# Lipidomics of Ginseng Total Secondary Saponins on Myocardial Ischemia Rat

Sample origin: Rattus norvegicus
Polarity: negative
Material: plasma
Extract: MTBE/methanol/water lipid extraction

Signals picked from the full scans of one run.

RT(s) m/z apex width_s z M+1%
776 824.574 8.3e3 6 1 66
776 916.569 7.4e3 5 - -
777 832.607 1.3e6 5 1 43
777 900.595 5.8e4 6 1 62
777 416.304 4.6e4 5 2 40
777 849.598 2.2e4 9 1 59
777 833.590 2.1e4 6 1 33
777 726.545 1.8e4 6 1 53
777 414.822 1.0e4 8 2 53
777 416.309 9.6e3 5 - -
778 829.644 3.0e5 8 1 51
778 877.216 1.6e4 4 1 84
778 795.639 1.4e4 6 1 36
778 819.616 8.5e3 11 1 80
779 855.659 1.5e6 6 1 49
779 858.623 1.9e5 7 1 48
779 845.632 4.9e4 6 1 65
779 427.830 4.6e4 6 2 61
779 872.651 2.6e4 7 1 55
779 427.835 1.2e4 6 - -
779 926.612 8.4e3 7 1 63
779 728.561 7.2e3 5 - -
780 923.648 6.4e4 7 1 57
780 884.640 3.0e4 6 1 58
780 897.632 2.3e4 9 1 53
780 718.540 1.0e4 6 1 47
781 610.542 8.4e3 5 - -
781 913.620 8.1e3 7 1 57
782 744.556 3.1e4 5 1 38
782 747.567 7.4e3 17 - -
783 910.656 2.1e4 5 1 51
783 820.607 1.3e4 6 1 69
783 852.657 1.2e4 5 1 53
784 826.559 6.2e4 29 1 46
784 853.577 2.5e4 17 - -
784 831.663 1.3e4 5 1 62
785 779.580 2.7e4 5 1 18
785 875.687 2.7e4 5 1 52
785 846.623 2.0e4 7 - -
785 792.614 1.4e4 4 1 44
786 817.644 5.0e4 5 1 49
786 894.660 1.1e4 7 1 53
786 885.631 8.4e3 5 1 44
787 868.645 3.9e4 5 1 53
787 869.676 2.3e4 5 1 51
787 920.676 1.5e4 5 1 39
787 818.629 9.5e3 7 1 38
788 843.659 3.3e5 7 1 49
788 911.648 4.0e4 7 1 48
788 833.632 2.5e4 7 1 49
788 860.651 2.3e4 5 1 36
788 421.830 1.3e4 7 2 43
788 872.638 9.9e3 5 1 53
788 901.619 9.9e3 5 1 48
789 804.592 1.5e4 9 - -
791 872.684 1.9e4 4 1 59
791 846.562 8.3e3 5 - -
792 834.623 2.0e5 4 1 44
792 860.638 6.6e4 5 1 51
792 778.576 5.7e4 5 - -
792 902.610 2.1e4 4 1 57
792 851.613 1.3e4 4 1 34
792 824.594 1.2e4 4 - -
792 806.607 1.1e4 5 1 50
793 780.592 2.8e4 5 1 47
793 936.670 1.8e4 4 1 67
793 910.655 1.3e4 5 1 43
793 728.561 1.2e4 5 1 40
795 797.655 3.2e4 7 1 46
795 941.637 1.7e4 10 1 38
796 857.675 3.4e6 7 1 52
796 925.663 1.3e5 10 1 55
796 428.838 1.0e5 7 2 61
796 874.666 6.0e4 11 1 44
796 428.843 2.9e4 7 2 50
796 896.688 1.4e4 9 1 55
796 858.717 1.0e4 7 1 30
796 754.577 9.8e3 6 1 59
797 831.660 5.3e5 6 1 52
797 847.647 8.4e4 10 1 70
797 899.648 5.4e4 7 1 46
797 886.655 2.8e4 7 1 51
797 912.671 2.0e4 8 1 64
797 771.639 1.5e4 6 1 35
797 415.830 1.4e4 5 - -
798 821.632 1.4e4 9 1 53
799 883.692 2.4e4 8 1 59
799 677.498 7.6e3 11 1 43
800 951.235 2.8e4 4 1 76
800 915.636 1.5e4 13 1 70
800 993.652 1.0e4 13 1 60
801 854.673 5.1e4 6 1 51
801 828.658 3.1e4 5 1 54
801 690.605 1.7e4 6 1 44
801 782.653 7.9e3 4 1 51
803 859.694 4.6e4 4 1 62
803 716.475 1.5e4 86 - -
803 806.607 1.4e4 6 1 50
803 600.390 1.3e4 47 - -
804 833.678 1.4e4 5 1 61
805 713.474 1.1e5 101 1 39
805 808.623 1.9e4 5 1 51
805 877.702 1.2e4 5 1 45
805 896.674 8.8e3 6 1 62
806 871.691 1.1e5 8 1 51
806 785.655 1.9e4 6 1 46
806 900.670 1.7e4 5 1 49
806 981.652 1.1e4 9 1 55
806 939.678 8.5e3 6 1 71
806 939.643 7.8e3 44 - -
806 861.662 7.7e3 9 - -
807 845.675 1.3e6 6 1 49
807 913.663 1.2e5 6 1 51
807 835.647 6.1e4 8 1 49
807 862.666 5.0e4 6 1 44
807 422.838 3.9e4 6 2 62
807 903.634 2.2e4 8 1 59
807 929.637 1.1e4 6 1 51
807 422.843 1.0e4 6 - -
807 930.656 9.9e3 6 1 52
807 710.631 8.6e3 8 1 50
807 885.690 7.8e3 6 - -
808 684.615 8.0e3 6 1 40
810 874.700 3.0e4 5 1 54
810 854.578 7.5e3 18 - -
811 842.674 4.1e4 5 1 55
811 964.704 8.4e3 5 1 63
811 832.645 7.8e3 5 1 46
811 796.669 7.4e3 5 - -
812 830.593 2.4e4 19 - -
812 938.687 1.7e4 7 1 46
813 888.670 9.9e3 8 1 45
813 756.592 8.0e3 4 - -
814 758.608 8.7e3 4 - -
815 914.686 2.8e4 6 1 61
815 940.703 7.8e3 6 1 62
816 996.671 1.0e4 9 - -
817 885.707 8.0e4 8 1 53
817 429.845 7.4e4 7 2 68
817 876.682 6.3e4 9 1 61
817 799.670 3.1e4 7 1 63
818 859.690 2.6e6 7 1 53
818 927.679 1.7e5 8 1 50
818 429.851 2.3e4 6 2 48
818 917.651 2.2e4 12 1 53
818 943.653 2.2e4 8 1 54
818 898.703 1.7e4 8 1 56
818 698.631 1.5e4 7 1 63
818 860.733 9.8e3 6 1 20
818 903.718 7.6e3 7 1 46
819 692.620 1.1e5 8 1 47
819 849.663 7.6e4 11 1 53
819 731.631 1.0e4 5 - -
820 666.605 5.1e4 6 1 37
820 682.592 2.2e4 7 1 67
820 995.667 1.6e4 12 - -
820 646.615 1.5e4 6 1 43
820 656.576 1.1e4 5 1 45
820 944.672 8.5e3 11 - -
821 856.689 1.0e5 5 1 54
821 810.684 1.3e4 5 1 65
821 709.611 9.1e3 6 1 51
822 924.677 1.2e4 4 1 55
822 846.660 1.2e4 6 1 55
822 873.682 8.8e3 11 1 66
823 1025.257 3.1e4 5 1 78
826 741.497 1.5e4 72 - -
826 861.711 1.5e4 4 1 57
828 873.707 2.8e5 8 1 51
828 941.696 3.4e4 8 1 57
828 863.679 2.2e4 9 1 51
828 890.698 1.6e4 8 1 64
828 436.854 1.0e4 7 2 43
829 712.647 6.6e4 7 1 42
829 702.618 1.7e4 7 1 54
829 666.641 1.6e4 7 1 43
829 729.637 1.1e4 7 1 55
829 931.667 8.3e3 8 1 55
830 740.494 4.0e4 74 - -
830 827.563 2.5e4 89 - -
830 870.705 1.2e4 7 1 43
831 680.620 8.7e4 7 1 42
831 670.592 2.5e4 5 1 36
831 634.615 1.3e4 7 1 53
831 697.611 1.2e4 7 1 47
831 706.636 8.3e3 8 1 60
840 726.663 1.8e4 8 1 48
841 887.724 3.9e4 8 1 51
842 711.626 6.2e4 5 1 42
842 720.652 3.3e4 7 1 46
842 648.631 3.2e4 7 1 46
842 762.624 3.0e4 5 1 48
842 733.648 1.9e4 7 1 57
843 694.636 5.5e5 7 1 45
843 684.607 8.0e4 8 1 44
850 696.652 9.7e3 4 1 39
852 1100.277 1.6e4 5 1 82
852 1099.277 1.3e4 5 - -
852 740.678 1.2e4 7 1 34
853 708.652 6.2e4 8 1 50
853 698.623 1.9e4 8 1 39
853 725.642 9.1e3 5 1 52
860 988.777 9.6e3 7 1 68
868 722.668 1.9e4 7 1 39
870 868.742 8.8e3 7 1 52
882 868.742 1.1e4 7 1 57
895 802.562 3.3e4 150 1 42
895 850.562 8.2e3 118 - -
897 855.597 1.5e4 103 1 24
910 713.474 3.8e4 12 - -
910 715.471 1.2e4 12 1 32
910 740.494 1.1e4 11 1 44
910 853.579 8.3e3 15 1 24
910 1013.830 7.5e3 9 1 73
912 828.555 7.3e3 11 - -
942 740.494 2.1e4 20 1 37
942 828.555 8.7e3 22 1 42
944 713.474 5.2e4 24 1 38
944 853.579 9.6e3 25 - -
960 978.853 1.8e4 8 1 67
963 952.836 7.1e3 8 1 70
976 978.853 2.1e4 9 1 67
976 853.579 1.2e4 25 1 42
976 741.497 9.8e3 22 1 23
981 952.836 8.2e3 9 1 59
1000 966.853 9.2e3 8 1 59
1002 980.869 3.2e4 10 1 66
1021 980.869 3.8e4 10 1 65
1057 932.868 7.3e3 11 1 63
